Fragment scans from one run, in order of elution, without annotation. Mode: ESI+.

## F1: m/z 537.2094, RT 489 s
107.9684:71 166.8780:61 172.1145:56 180.9487:61 182.9702:64 184.8907:70 196.1407:66 265.9589:59 280.8654:76 302.2998:76 308.0609:70 309.3197:51 330.2480:92 371.1384:58 425.0472:53 425.2031:51 475.2827:100 476.1987:75 488.3316:53 495.2864:66 497.4160:49 534.3448:81

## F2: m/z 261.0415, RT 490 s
150.8627:12 172.1036:71 219.0990:98 231.0898:83 246.7494:12 247.1341:100 259.1344:78

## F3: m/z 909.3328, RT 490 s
107.9661:63 122.8326:73 175.0324:73 183.0721:87 217.9398:100 226.9518:62 227.9509:70 241.1695:68 247.8542:62 308.1299:90 309.2209:62 391.2735:72 392.2662:82 435.7981:62 437.8780:93 440.8650:78 525.3390:65 639.1453:67 760.5499:65 824.5125:67 847.6233:65 906.6215:65

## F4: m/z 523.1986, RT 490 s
184.8872:15 185.8888:10 186.9813:13 201.8785:18 216.9449:17 252.8816:30 254.2553:12 270.3169:14 276.1615:13 339.1788:13 371.1693:16 387.1586:11 470.0113:14 481.2850:100 481.3536:11 482.2054:10 482.2921:37 482.4852:11 483.2768:22 507.3087:12 521.3102:12 521.3435:11

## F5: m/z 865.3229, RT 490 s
174.9350:63 226.9489:100 243.9460:45 265.9641:52 266.1757:44 281.1249:53 286.0315:57 307.0827:45 367.1693:52 373.2197:52 392.8893:45 402.8856:54 421.2386:49 474.0890:64 486.3751:44 540.3849:67 583.8792:46 686.4936:56 798.5649:45 861.6220:47 861.6863:49 863.5510:65

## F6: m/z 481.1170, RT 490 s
97.0640:70 121.0305:64 122.9826:60 134.0999:64 140.1522:60 158.9608:83 172.1114:79 173.1391:87 190.0171:64 222.1171:83 224.8753:57 247.0997:83 265.8186:72 276.0523:100 283.3551:75 342.9720:55 365.1889:66 371.1853:55 413.2542:64 414.2703:51 416.1115:74 479.3427:51

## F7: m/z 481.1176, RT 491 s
119.9186:63 129.9949:54 172.0880:59 184.8862:100 200.8618:47 251.1647:7 301.1343:48 334.9112:24 343.2598:48 353.0112:21 367.0703:58 371.1272:48 372.1677:58 441.3375:24 455.6594:59 478.3542:58 479.2571:41 479.3254:41

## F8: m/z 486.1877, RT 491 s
122.0970:19 151.9820:18 172.1115:17 184.8835:20 197.9698:20 204.0875:16 216.9244:18 244.0961:14 262.1029:53 278.9202:13 287.1368:19 303.3034:11 337.0234:15 361.1573:17 374.2279:100 375.2387:13 376.2288:14 442.4127:18 473.0670:13 484.2836:31 484.3714:13 484.4634:14

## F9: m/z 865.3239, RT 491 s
129.9858:68 158.9598:82 172.1193:100 265.9627:69 329.2411:59 356.0767:88 370.7823:62 398.3325:59 400.9545:76 430.2946:63 461.8490:60 473.0800:88 481.2708:59 486.3546:66 487.3634:78 589.1525:69 698.6716:66 798.5891:91 829.4980:63 861.5898:97 862.6219:60 863.1186:68

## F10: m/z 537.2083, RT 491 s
129.9835:80 185.8997:57 200.8562:83 202.8639:62 250.8904:60 267.8596:75 269.8772:88 284.2907:50 304.9695:57 321.1564:52 329.0908:72 343.1233:100 371.1633:67 372.1670:70 377.2254:57 420.3854:60 453.3173:53 493.3572:67 498.3208:83 521.2916:60 535.3999:63 535.4920:57

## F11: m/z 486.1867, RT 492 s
115.1335:32 121.0987:27 133.0835:22 164.9603:26 262.1115:24 275.8084:19 283.2654:20 283.8184:19 316.2185:16 373.1706:16 374.2302:100 375.2254:41 377.1914:19 417.2501:23 422.2656:24 456.2469:20 473.6613:16 474.2245:22 483.2605:25 483.4706:17 483.7988:26 484.3506:17

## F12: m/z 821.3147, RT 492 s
107.9663:43 114.0915:46 115.0566:37 120.0802:41 122.0994:49 158.9617:43 197.9730:41 226.9520:100 236.0911:68 243.9443:90 279.0787:41 316.9409:41 333.9474:38 355.2854:37 392.2870:39 423.2313:38 474.5583:49 635.6196:37 663.6501:41 689.5650:39 720.5742:41 775.6719:39

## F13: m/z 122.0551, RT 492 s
106.0189:8 106.0669:75 106.1404:7 107.0720:100 107.0913:21 108.0748:15 120.0889:8

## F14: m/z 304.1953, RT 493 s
197.8079:22 212.2359:100 213.2413:34 219.9547:23 220.7701:28 220.8825:32 251.8281:32

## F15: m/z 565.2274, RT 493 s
100.1134:12 108.0801:11 158.0681:13 158.9636:37 163.0386:11 166.0357:11 184.8866:11 195.0992:13 226.9559:15 243.9350:12 283.2805:13 320.8611:12 422.2942:12 475.1438:11 493.2875:12 499.2776:16 523.1530:11 524.3600:13 562.4023:12 562.4132:12 562.4505:11 563.3713:100

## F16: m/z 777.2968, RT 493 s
190.0807:46 191.9346:36 226.9453:43 228.9653:37 265.9587:43 283.9967:40 284.8285:36 371.1566:44 440.1602:39 473.1979:52 513.2986:47 523.5627:37 537.3878:38 592.0364:37 598.3584:36 617.8917:36 662.4632:48 691.2960:37 746.3162:47 749.6910:43 774.4849:42 775.5412:100

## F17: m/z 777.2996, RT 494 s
134.0889:64 142.9372:57 181.9487:65 200.9586:56 215.9822:58 226.9971:60 260.9518:68 265.9586:75 352.9037:85 364.8821:58 371.1628:57 405.9808:60 484.8372:72 511.3214:65 703.6960:61 707.4548:57 746.4744:68 774.3427:68 774.5043:57 774.5953:65 775.3564:57 775.5309:100

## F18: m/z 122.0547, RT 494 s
106.0640:100 106.1112:9 107.0731:83 120.0780:25

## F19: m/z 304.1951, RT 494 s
160.8100:26 205.1386:23 212.2371:100 213.2473:14 273.1608:19 290.1707:9 291.1174:11

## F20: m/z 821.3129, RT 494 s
129.9862:65 132.9872:83 158.9628:71 186.8975:78 222.2157:72 243.9492:60 301.2005:66 353.1543:69 372.2257:71 434.1599:74 465.2355:78 492.9741:78 525.3407:71 552.3378:68 581.9349:82 665.5695:65 720.7178:62 733.5671:60 741.9083:65 753.5220:68 818.5710:100 818.6132:66

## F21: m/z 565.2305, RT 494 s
119.1508:12 158.9657:17 171.1342:15 226.9443:38 277.1058:13 291.8887:15 298.3507:12 323.0540:18 356.3669:17 359.8734:14 379.3633:15 397.3730:14 430.8362:17 450.3825:14 451.3122:12 485.7843:12 499.3402:14 506.4321:17 533.3633:12 536.3874:19 562.3815:12 563.3730:100

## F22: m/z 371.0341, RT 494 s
127.0418:25 133.0101:8 208.0967:24 239.1562:17 277.1158:20 284.2714:20 300.2686:19 311.0831:28 324.3269:37 325.3332:27 339.1689:14 368.1971:22 368.3690:25 368.4219:100 369.4323:23

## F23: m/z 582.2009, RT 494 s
144.9334:66 147.9996:67 158.9737:74 173.1580:76 194.1026:86 215.0910:69 227.9534:79 243.9414:83 248.2061:81 249.1476:64 337.2290:66 354.1986:66 357.1601:86 387.1676:78 412.1436:66 419.2693:66 463.3314:60 474.4069:62 503.3375:100 512.5103:60 515.7007:64 577.8850:88

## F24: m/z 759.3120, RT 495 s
226.9488:57 247.1600:27 259.0853:31 265.9628:39 282.9576:27 321.8498:29 361.1471:28 362.1614:26 405.1991:32 423.2027:46 517.3067:35 535.1443:26 535.3231:35 602.5289:26 647.4511:100 648.4385:49 697.6484:27 743.4979:28 756.3057:26 757.0311:65 757.1599:26 757.5416:51

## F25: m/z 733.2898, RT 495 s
149.0986:59 158.9677:66 174.9488:68 175.9612:59 181.0466:56 207.0674:73 211.0067:56 226.9531:59 232.9004:62 265.9721:62 270.9745:60 284.9262:60 293.1620:67 294.1750:70 371.1826:63 421.9267:59 446.0931:66 523.3265:60 689.8219:67 712.9235:67 729.4549:100 731.4642:58

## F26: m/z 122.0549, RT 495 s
105.0560:24 106.0663:27 106.8506:6 107.0728:100 108.0823:63

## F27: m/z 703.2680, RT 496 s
103.0542:69 107.9665:39 158.9654:41 226.9507:78 259.0873:45 361.3354:39 362.3509:58 363.1203:40 365.2968:40 367.1325:47 367.8613:41 382.3426:39 521.1479:40 548.3506:49 591.3721:63 591.4038:100 592.3939:65 654.4285:53 671.1835:45 695.5945:39 700.4689:42 701.4153:52

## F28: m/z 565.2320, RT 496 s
142.9447:12 158.9648:25 202.9723:11 204.1678:11 226.9528:13 228.9565:14 249.1478:12 255.7313:12 255.9987:12 282.2827:15 285.8744:11 310.3009:13 361.8585:12 369.2120:16 419.2083:11 448.2901:11 508.7012:13 542.9763:14 562.3580:24 562.4065:16 562.8414:14 563.3780:100

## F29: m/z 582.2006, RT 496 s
107.9706:64 115.1122:44 158.9629:100 199.0978:63 204.1877:66 242.9229:60 243.1184:71 249.1697:50 272.9044:60 275.0853:44 371.1630:46 378.0621:71 387.2697:46 490.4675:51 505.2679:55 507.2844:51 516.5691:65 544.4613:60 579.3885:59 579.4365:46 579.4987:55 579.9301:49

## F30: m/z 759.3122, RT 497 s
195.0937:22 216.9191:32 226.9514:21 277.1024:23 294.0859:20 311.0689:19 313.0941:19 334.1512:20 405.1750:34 423.1952:36 426.3079:19 536.3389:22 606.4430:19 647.4469:100 648.4436:22 648.4579:32 724.8816:24 728.2184:22 755.0522:19 757.0103:28 757.4710:31 757.5222:47

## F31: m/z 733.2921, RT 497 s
158.8072:65 189.0449:64 189.8997:64 207.1273:56 218.9170:49 223.1423:56 226.9516:100 243.9506:49 256.1418:56 257.9383:60 258.1141:56 293.1651:71 333.1369:53 351.7268:51 395.3243:56 406.2133:53 430.9021:63 463.1685:50 591.4024:51 664.4625:56 730.1586:65 731.1646:58

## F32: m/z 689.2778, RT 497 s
129.9884:46 132.9853:50 175.9557:42 193.0502:48 226.9427:51 226.9531:45 267.1384:43 281.8837:46 326.9901:51 385.1064:47 419.2487:45 446.7908:44 473.2500:47 510.3226:44 520.3436:53 658.0781:57 682.9957:47 685.4407:100 685.5231:44 686.4969:47 686.9875:54 687.5514:79

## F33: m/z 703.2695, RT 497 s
165.0473:40 209.0279:43 226.9515:74 227.1649:42 272.9765:41 278.9708:42 317.3734:47 361.3181:70 362.3163:41 366.1642:47 393.1824:47 405.1910:49 479.2682:73 540.7751:43 565.4317:43 579.3641:43 591.3912:100 593.3982:41 601.4833:43 670.3735:66 701.4326:43 701.4875:68

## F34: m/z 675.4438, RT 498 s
109.0983:36 114.0918:34 139.1458:19 149.1309:19 153.1606:19 163.1528:25 177.1624:27 184.1727:44 198.1842:26 205.2010:19 209.1867:22 212.1961:32 226.2172:29 251.2395:19 282.2728:26 283.2081:19 303.3001:70 321.3188:51 322.3176:26 338.3386:100 339.3531:23 360.3600:22

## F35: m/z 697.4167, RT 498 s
153.0070:5 158.9616:5 166.9061:6 184.8919:7 226.9489:5 261.2505:5 267.9682:5 288.9307:5 311.2948:16 318.2813:5 328.1099:5 346.2016:4 360.3242:100 361.3241:28 362.3218:8 474.5188:4 475.1303:4 617.4706:5 639.2874:7 653.3228:16 657.3171:5 693.4722:7

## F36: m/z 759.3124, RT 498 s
143.1107:38 213.0987:49 270.9772:35 284.8153:41 316.1721:41 322.2277:48 395.9057:39 419.2237:37 425.1891:44 535.3226:91 554.4812:41 568.0938:36 606.7412:40 607.7123:47 647.4432:100 647.5362:51 648.4417:47 649.4542:50 670.1614:41 736.4094:39 753.6409:38 757.4672:77

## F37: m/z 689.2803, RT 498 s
171.1183:73 199.1227:53 232.1685:52 252.8806:65 255.2281:49 265.1898:48 265.9553:54 304.1848:54 353.2435:48 388.7939:48 397.2215:47 447.2447:54 544.5762:58 619.5347:49 653.3172:91 676.4050:48 685.3997:51 685.4321:78 686.4331:88 686.6198:58 686.9536:52 687.4709:100

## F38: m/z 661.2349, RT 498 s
151.0757:64 179.0698:48 185.8864:40 223.1403:63 225.0767:53 227.1287:40 256.2339:40 286.0286:44 307.0741:41 325.0814:39 377.2016:44 437.2114:55 490.3166:50 529.3572:39 530.8965:41 548.4100:45 549.3310:54 550.3494:40 599.4506:71 601.4413:45 611.1910:40 659.4502:100

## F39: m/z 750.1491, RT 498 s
205.0787:11 216.9200:12 251.0913:22 283.9421:11 316.0624:11 413.2597:20 414.2643:17 463.1992:11 575.3578:12 655.3221:11 687.4818:15 693.3453:20 694.3464:22 695.3632:17 709.3780:100 710.3842:50 711.3759:51 712.3917:10 747.4956:15 747.5888:11 748.5128:24 748.5651:15

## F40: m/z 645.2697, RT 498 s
118.9986:26 120.0016:29 121.0148:54 137.0086:100 138.0144:29 139.0214:31 153.0040:27 155.0002:31 155.0547:27 185.8837:28 240.9721:31 276.1288:26 382.0655:31 392.3047:32 417.9289:29 510.2994:27 532.4297:29 603.4317:27 634.4804:29 641.3520:29 642.9326:27 643.4290:27

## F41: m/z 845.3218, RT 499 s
125.0596:50 167.1092:51 189.0903:61 205.0812:46 207.1115:55 217.0859:49 235.0889:71 254.1577:49 268.1800:46 279.0840:100 297.0947:46 318.8781:60 322.8532:43 357.1558:59 419.8923:43 450.1959:66 561.3468:61 565.5446:50 621.3640:81 673.4570:47 785.5752:90 786.5692:45

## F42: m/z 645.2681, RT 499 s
104.9863:43 117.0568:32 121.0176:54 138.0079:71 153.0051:100 155.0214:35 156.9937:35 171.0117:46 242.9688:37 305.1921:32 313.9393:33 320.2014:31 363.2066:33 371.1586:78 373.2277:32 471.1083:41 642.4263:34 642.9241:35 643.3959:61 643.4664:42 643.5176:49 643.5721:39

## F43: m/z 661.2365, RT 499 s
129.9893:40 152.0778:43 172.1132:43 211.1998:40 223.1496:62 225.0731:65 241.1592:47 269.1477:65 336.2057:49 353.2133:50 367.9901:48 378.1965:57 401.8081:39 465.3346:45 486.9595:42 548.9598:53 549.3332:100 591.3828:39 599.4371:68 600.4278:64 601.4443:54 659.4521:47

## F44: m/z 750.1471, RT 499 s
107.0891:9 201.9551:8 226.9474:10 251.0931:17 343.1214:8 413.2713:13 414.2750:8 463.2233:11 488.1768:10 589.3026:8 653.3315:9 687.4719:8 693.3498:24 694.3467:12 695.3350:12 696.3418:13 709.3764:100 710.3848:61 711.3745:62 712.3746:20 747.4990:12 748.5110:10

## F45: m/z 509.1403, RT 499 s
165.9252:44 184.9080:43 190.8687:42 200.1236:77 210.0560:41 257.1330:52 268.0202:39 297.2235:47 309.0847:51 311.3001:44 364.2732:42 368.1963:47 371.1773:44 372.1613:52 381.1827:66 389.1627:42 473.3141:41 505.3343:72 506.3405:60 506.5564:48 507.3149:100 507.4168:67

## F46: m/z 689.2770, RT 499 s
106.9534:39 164.1558:39 184.8918:48 199.1225:40 200.8620:45 226.9474:67 229.1758:42 309.2947:43 312.1716:41 322.8566:43 378.0727:47 411.0928:44 466.3040:46 574.5108:45 577.3336:49 621.4282:60 658.3882:56 685.4422:46 686.4244:100 686.9493:53 686.9950:53 687.4669:60

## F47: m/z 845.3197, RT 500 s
147.0903:29 207.1016:31 219.0571:32 233.0784:76 251.0860:32 265.9636:40 273.1141:26 279.0869:100 280.0916:32 284.1566:46 298.0947:25 317.1695:25 352.8805:27 431.1906:25 447.9013:29 493.1232:28 507.1389:26 707.1754:27 730.5428:53 785.5814:29 842.6218:26 843.5919:27

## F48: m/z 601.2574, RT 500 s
107.9620:44 123.0467:42 158.9590:77 226.9492:36 240.1508:34 243.9346:32 265.9649:33 358.3602:39 363.4114:32 389.0488:40 393.2290:36 424.1975:35 429.2792:34 495.5305:36 532.3605:36 544.3762:40 597.1118:37 598.3428:45 598.3987:100 598.8830:68 599.1415:33 599.3835:42

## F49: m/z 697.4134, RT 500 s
135.0837:30 184.9757:26 198.8727:27 212.0540:27 226.9510:28 228.1194:25 287.9739:30 299.0621:27 311.1912:31 312.2870:34 326.2665:26 360.3239:100 368.3682:28 371.1616:32 383.3618:30 531.3782:28 566.4155:26 632.4963:36 649.0714:26 655.3071:40 693.4779:28 694.4900:34

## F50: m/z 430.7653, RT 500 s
129.9836:63 158.9621:49 184.8891:56 187.9297:52 188.9762:58 189.8143:51 212.1090:40 226.0590:37 255.0659:26 256.1031:74 265.0341:46 272.9629:28 309.2737:47 311.2940:42 312.3087:100 365.2045:27 414.2302:36 417.8798:26 428.2118:33 428.3049:46 428.3354:37 428.9906:63

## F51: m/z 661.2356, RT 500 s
117.0967:41 125.0973:25 129.9859:40 172.1194:26 179.0744:44 193.1245:28 197.1028:26 225.0734:65 251.1465:26 269.1520:38 304.1748:30 335.1992:28 477.4625:34 489.3258:25 549.0391:25 549.3335:100 550.3303:26 551.3381:25 601.4214:30 628.9075:28 657.9699:25 659.2775:30

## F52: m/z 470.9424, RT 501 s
116.0529:91 117.0525:17 128.1443:53 160.0256:20 172.1144:100 173.1145:40 177.0845:18 186.1251:19 224.8904:17 240.0583:17 255.9853:21 285.0396:20 286.0430:24 323.1154:38 330.8118:24 352.0995:25 364.2921:17 390.1468:36 439.1787:19 453.4403:20 468.8000:25 469.3896:33

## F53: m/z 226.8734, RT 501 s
107.0623:42 116.9729:42 129.0775:65 144.0813:26 174.0886:59 183.0991:49 184.0969:47 184.1320:15 185.1051:57 195.1044:54 196.1065:26 197.1028:27 198.1211:46 199.1309:100 209.0994:53 210.1133:49 210.1310:64 225.1293:57

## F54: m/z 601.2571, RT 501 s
122.0948:43 123.0776:48 178.1322:54 202.0738:43 226.9551:68 251.3005:42 252.9628:41 269.9689:41 298.1438:47 349.0103:41 353.7933:38 366.2473:39 399.1832:40 445.7892:43 459.9308:39 505.3387:40 515.4645:39 541.3481:42 587.1014:52 598.3906:100 599.4050:57 599.4620:53

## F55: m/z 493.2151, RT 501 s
133.9848:29 134.9981:26 155.0645:29 157.0835:23 175.0536:29 179.1270:27 208.0761:23 217.0946:37 241.8285:26 269.1252:35 270.1357:23 308.7978:24 355.2811:24 357.4151:45 381.2588:100 422.9931:27 427.2115:31 463.2789:24 479.2646:27 487.3372:33 491.2510:25 491.3072:31

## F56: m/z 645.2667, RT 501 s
97.0641:35 121.0119:100 138.0070:35 152.0581:31 155.0143:32 171.0193:37 208.0244:37 309.0707:32 371.1676:34 459.4144:36 471.0905:31 475.3048:34 521.2237:40 532.3466:36 592.3163:41 612.4311:31 623.5484:35 641.9305:39 642.4180:90 642.9152:54 643.4318:58 643.4982:40

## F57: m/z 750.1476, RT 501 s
121.0634:9 206.0880:10 251.0901:16 253.0979:14 269.0950:15 301.1480:9 407.2601:9 462.1144:11 463.2189:11 463.2474:9 638.8540:10 653.3300:10 655.3362:11 694.3511:11 695.3414:13 709.3749:100 710.3770:40 711.0521:9 711.3816:42 712.3905:30 747.4991:10 748.5049:12

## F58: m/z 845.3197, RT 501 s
189.0929:46 200.8619:35 207.1011:48 218.0840:36 219.1767:54 223.1032:40 226.9532:57 233.0729:37 236.2681:34 243.9408:37 279.0851:100 279.1531:34 297.0946:52 347.1611:34 450.2040:35 561.3461:50 785.5727:33 786.6313:38 808.0272:41 842.5630:48 843.5941:45 843.6454:57

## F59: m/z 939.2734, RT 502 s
164.1176:31 215.8209:39 219.1726:100 226.9555:32 243.9396:34 259.0931:30 271.2033:33 282.1507:34 302.1748:43 362.9469:31 404.3775:32 412.9108:31 544.2789:32 583.3707:47 631.3934:36 657.4343:47 661.4030:99 662.4027:38 662.4147:41 735.8854:31 937.6135:31 937.6567:42

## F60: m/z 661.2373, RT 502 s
119.0702:34 123.9403:34 151.0745:34 172.1155:39 177.1667:38 179.0671:48 197.0813:47 225.0759:85 226.0836:39 252.8806:49 255.0596:34 265.0634:55 309.1373:34 313.1606:38 328.7302:36 402.2272:37 431.2403:35 471.1073:39 549.3364:100 550.3387:42 591.3676:44 601.4347:46

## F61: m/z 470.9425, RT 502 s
116.0523:47 135.0028:8 135.0768:9 140.8176:8 155.0175:10 164.2043:7 171.1365:8 172.1143:100 173.1199:23 174.1149:10 180.0393:7 202.9321:8 217.1005:8 270.2340:8 296.0229:8 306.9855:8 323.1076:15 358.0552:8 409.0133:8 451.0746:8 469.2614:8 469.3880:30

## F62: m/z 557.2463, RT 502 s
109.0962:53 173.0189:46 174.1306:56 221.1071:71 282.8799:53 298.0339:51 311.2932:77 313.1218:54 373.1932:66 393.2804:50 405.9600:51 441.2961:60 445.2853:50 486.4898:51 512.3245:53 519.4488:54 533.1554:49 553.8579:50 554.3693:99 554.8842:46 555.0623:54 555.3844:100

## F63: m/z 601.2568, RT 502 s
106.9511:29 107.9683:26 133.0650:25 165.9919:29 183.0938:28 195.9867:29 231.1899:23 243.9420:26 316.2358:30 329.1685:23 329.2355:23 340.2871:29 410.2339:26 505.3523:27 518.5963:34 530.6262:32 559.4929:23 578.2810:24 589.3463:26 598.3840:43 598.8901:100 599.3962:26

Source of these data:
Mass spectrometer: maXis
Material: natural product library compound MLS001158092
Method: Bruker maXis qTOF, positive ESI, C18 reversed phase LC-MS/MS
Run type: standard
Data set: NIH Natural Products Library
